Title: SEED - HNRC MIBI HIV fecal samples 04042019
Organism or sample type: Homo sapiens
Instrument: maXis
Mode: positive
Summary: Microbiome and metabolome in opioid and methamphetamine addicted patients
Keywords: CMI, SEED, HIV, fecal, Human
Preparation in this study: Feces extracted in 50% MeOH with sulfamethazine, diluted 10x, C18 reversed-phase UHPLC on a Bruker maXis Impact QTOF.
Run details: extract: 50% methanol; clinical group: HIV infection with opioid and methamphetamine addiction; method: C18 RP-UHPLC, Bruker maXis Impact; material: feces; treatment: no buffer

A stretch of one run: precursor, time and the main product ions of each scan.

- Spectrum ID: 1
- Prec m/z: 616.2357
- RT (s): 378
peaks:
540.0090 [100]
475.9917 [51]
477.9907 [48]
613.3507 [45]
393.9687 [43]
415.9749 [32]
413.9742 [30]
599.3801 [28]
455.9878 [27]
614.3809 [27]
614.4286 [27]
558.0198 [27]
109.0622 [27]
105.0705 [25]
163.1479 [23]
457.9758 [20]
293.2079 [19]
337.2133 [18]
596.4185 [17]
END

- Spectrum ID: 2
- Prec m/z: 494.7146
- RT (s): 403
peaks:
140.0513 [100]
171.0941 [50]
197.0728 [33]
268.1475 [11]
141.0549 [8]
250.1589 [7]
172.0963 [6]
98.0056 [5]
173.0904 [5]
142.0475 [4]
347.1580 [4]
269.1499 [3]
121.0998 [3]
268.0936 [3]
91.0527 [2]
348.1576 [2]
251.1591 [2]
199.0753 [2]
169.0784 [2]
296.1432 [2]
147.0781 [2]
70.9945 [1]
143.0843 [1]
270.1358 [1]
146.0933 [1]
117.0682 [1]
237.0570 [1]
158.0622 [1]
212.0512 [1]
245.1248 [1]
198.0776 [1]
218.0803 [1]
END

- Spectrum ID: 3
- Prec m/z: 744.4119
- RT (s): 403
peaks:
268.1466 [100]
197.0729 [53]
171.0936 [48]
296.1411 [41]
449.2785 [35]
140.0511 [24]
269.1495 [17]
450.2819 [10]
297.1425 [7]
198.0760 [7]
432.2533 [6]
574.3252 [6]
270.1460 [5]
172.0964 [5]
575.3264 [4]
414.2437 [3]
199.0689 [3]
741.5184 [2]
298.1367 [2]
433.2582 [2]
266.1436 [2]
742.4455 [2]
556.3235 [2]
120.0771 [2]
139.0350 [2]
557.3190 [1]
233.1357 [1]
245.1186 [1]
END

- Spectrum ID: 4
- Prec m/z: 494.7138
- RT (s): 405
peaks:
140.0515 [100]
171.0930 [60]
197.0735 [32]
141.0555 [12]
268.1443 [11]
173.0885 [11]
98.0046 [10]
198.0789 [10]
250.1570 [8]
397.2401 [8]
163.1479 [7]
251.1598 [6]
172.0958 [5]
107.0831 [5]
120.0819 [5]
138.0361 [5]
END

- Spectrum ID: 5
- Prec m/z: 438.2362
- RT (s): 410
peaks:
140.0514 [100]
197.0730 [59]
171.0934 [35]
268.1461 [18]
250.1581 [11]
141.0552 [11]
198.0754 [8]
415.2509 [6]
269.1508 [5]
120.0800 [5]
172.0973 [4]
142.0466 [4]
397.2387 [4]
433.2603 [4]
199.0688 [4]
398.2444 [3]
117.0691 [3]
149.1299 [3]
359.2943 [2]
129.0683 [2]
138.0347 [2]
163.1483 [2]
285.1965 [2]
91.0533 [2]
135.1154 [2]
158.0605 [1]
296.1455 [1]
173.0899 [1]
195.0582 [1]
410.2401 [1]
83.0848 [1]
263.2007 [1]
143.0812 [1]
211.1271 [1]
416.2511 [1]
333.1702 [1]
END

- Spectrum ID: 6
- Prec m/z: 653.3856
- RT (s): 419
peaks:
653.3861 [100]
595.3766 [4]
596.3843 [3]
651.4019 [2]
650.4749 [2]
249.1817 [2]
END

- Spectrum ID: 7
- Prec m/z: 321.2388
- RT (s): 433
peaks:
321.2371 [100]
135.0774 [3]
END

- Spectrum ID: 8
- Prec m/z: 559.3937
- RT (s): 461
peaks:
559.3962 [100]
557.3799 [56]
541.3879 [13]
556.3692 [8]
337.2365 [4]
543.4124 [4]
542.3762 [4]
213.1625 [3]
121.1026 [3]
159.1183 [3]
335.2238 [3]
257.1965 [3]
119.0831 [3]
END

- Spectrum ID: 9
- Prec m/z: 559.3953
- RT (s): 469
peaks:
559.3948 [100]
557.3766 [33]
337.2325 [10]
309.2010 [7]
543.4011 [7]
557.4531 [7]
556.3555 [4]
128.9547 [4]
321.1816 [3]
542.3386 [3]
157.0946 [3]
END

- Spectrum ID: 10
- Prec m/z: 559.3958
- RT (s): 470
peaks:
559.3950 [100]
557.3793 [45]
557.4548 [8]
556.3614 [6]
337.2353 [5]
519.2558 [5]
309.1994 [4]
543.4240 [4]
389.2651 [3]
121.0982 [3]
END

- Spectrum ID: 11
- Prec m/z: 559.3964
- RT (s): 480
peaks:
559.3961 [100]
557.3806 [15]
337.2360 [5]
557.4575 [3]
543.4110 [3]
END

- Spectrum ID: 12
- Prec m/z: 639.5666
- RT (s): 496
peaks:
639.5652 [100]
147.1117 [30]
84.0785 [29]
130.0835 [18]
129.1022 [18]
603.5466 [14]
492.4828 [5]
605.3807 [5]
637.4350 [4]
148.1140 [3]
END

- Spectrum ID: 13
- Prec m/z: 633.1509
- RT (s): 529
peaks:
633.1495 [100]
357.0686 [9]
223.0636 [7]
630.4792 [6]
287.0139 [4]
356.0708 [4]
225.0591 [3]
301.0587 [3]
225.0412 [3]
281.0486 [3]
285.0092 [3]
355.0690 [3]
267.0011 [3]
224.0609 [3]
268.9954 [3]
358.0663 [2]
227.0404 [2]
343.0144 [2]
209.0334 [2]
299.0628 [2]
373.1025 [2]
360.0277 [2]
283.0471 [2]
361.0215 [1]
359.0583 [1]
207.0323 [1]
208.0338 [1]
END

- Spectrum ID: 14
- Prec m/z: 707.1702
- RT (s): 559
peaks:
707.1695 [100]
357.0706 [7]
184.8898 [6]
284.8121 [5]
225.0514 [4]
355.0711 [4]
254.8199 [3]
END

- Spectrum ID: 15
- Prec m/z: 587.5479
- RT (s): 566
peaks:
587.5488 [100]
184.8864 [15]
558.0166 [4]
242.8476 [4]
586.0454 [4]
244.8429 [3]
90.9736 [3]
END

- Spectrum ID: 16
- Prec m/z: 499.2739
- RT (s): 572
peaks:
499.2754 [100]
184.8880 [10]
162.9063 [3]
284.8123 [3]
332.0894 [3]
END

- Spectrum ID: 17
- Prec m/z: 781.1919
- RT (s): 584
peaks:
781.1878 [100]
357.0640 [5]
355.0693 [4]
184.8904 [2]
431.0918 [2]
356.0734 [2]
281.0444 [2]
342.0211 [2]
223.0687 [2]
777.5191 [2]
358.0616 [2]
371.1001 [2]
128.9544 [2]
268.8139 [2]
284.8145 [2]
359.0700 [2]
END

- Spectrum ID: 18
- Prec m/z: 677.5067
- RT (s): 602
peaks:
677.5086 [100]
435.2815 [16]
590.4839 [11]
591.4807 [7]
659.5005 [6]
342.7710 [6]
436.2853 [6]
348.2497 [4]
128.0300 [4]
443.3449 [3]
592.4760 [3]
END

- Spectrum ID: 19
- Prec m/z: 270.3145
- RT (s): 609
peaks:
270.3155 [100]
186.2197 [37]
END

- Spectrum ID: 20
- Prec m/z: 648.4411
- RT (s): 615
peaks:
648.4392 [100]
206.8947 [7]
216.9242 [5]
80.9476 [5]
184.8875 [5]
158.9631 [5]
645.5064 [4]
252.8714 [4]
END

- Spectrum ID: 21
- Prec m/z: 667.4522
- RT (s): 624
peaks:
667.4523 [100]
216.9227 [15]
664.4399 [6]
284.8133 [6]
226.9476 [5]
80.9460 [4]
END

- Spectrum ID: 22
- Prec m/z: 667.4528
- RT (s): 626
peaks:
667.4528 [100]
226.9509 [6]
218.9178 [4]
216.9205 [4]
82.9441 [3]
128.9525 [3]
158.9632 [3]
284.8158 [3]
311.2902 [3]
664.1104 [2]
184.8886 [2]
END

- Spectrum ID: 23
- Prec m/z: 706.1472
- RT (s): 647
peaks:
706.1466 [100]
226.9529 [20]
216.9268 [11]
704.4848 [10]
686.8096 [8]
703.4551 [8]
702.8091 [8]
200.9562 [5]
END

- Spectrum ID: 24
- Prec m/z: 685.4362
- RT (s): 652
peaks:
685.4360 [100]
226.9512 [1]
216.9222 [1]
END

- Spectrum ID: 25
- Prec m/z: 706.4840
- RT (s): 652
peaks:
706.4833 [100]
607.3868 [7]
495.2703 [7]
551.3305 [7]
663.4505 [6]
226.9494 [5]
608.3884 [4]
216.9205 [3]
664.4569 [2]
439.2055 [2]
90.9786 [2]
200.9499 [2]
552.3421 [2]
686.8112 [1]
704.2142 [1]
END

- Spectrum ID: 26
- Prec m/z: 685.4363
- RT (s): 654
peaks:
685.4360 [100]
END

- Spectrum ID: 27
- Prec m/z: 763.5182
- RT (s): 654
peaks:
101.0700 [100]
226.9538 [10]
102.0750 [7]
706.8223 [6]
706.4771 [4]
762.0029 [4]
144.0758 [3]
END

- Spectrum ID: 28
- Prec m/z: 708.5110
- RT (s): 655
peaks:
706.4836 [100]
706.1498 [89]
706.8152 [62]
607.3820 [4]
551.3305 [4]
663.4495 [4]
216.9208 [3]
664.4695 [3]
552.3328 [3]
495.2678 [2]
226.9498 [2]
706.2527 [2]
206.8899 [2]
687.8137 [2]
218.9133 [2]
439.2018 [2]
200.9506 [1]
496.3263 [1]
END

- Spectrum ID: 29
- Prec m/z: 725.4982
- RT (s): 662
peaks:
725.4960 [100]
685.4372 [58]
686.4358 [30]
226.9503 [19]
721.8276 [9]
158.9629 [9]
687.4376 [7]
216.9243 [7]
722.4775 [6]
722.1611 [6]
90.9769 [5]
389.2509 [4]
438.2863 [4]
188.1011 [4]
352.9700 [3]
706.4800 [3]
721.9849 [3]
END

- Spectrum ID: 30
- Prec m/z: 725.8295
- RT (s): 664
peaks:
725.8311 [100]
685.4374 [34]
226.9503 [14]
686.4404 [12]
216.9251 [5]
352.8944 [4]
722.4838 [3]
218.9230 [3]
687.4373 [3]
609.4805 [3]
389.2518 [2]
706.1580 [2]
END
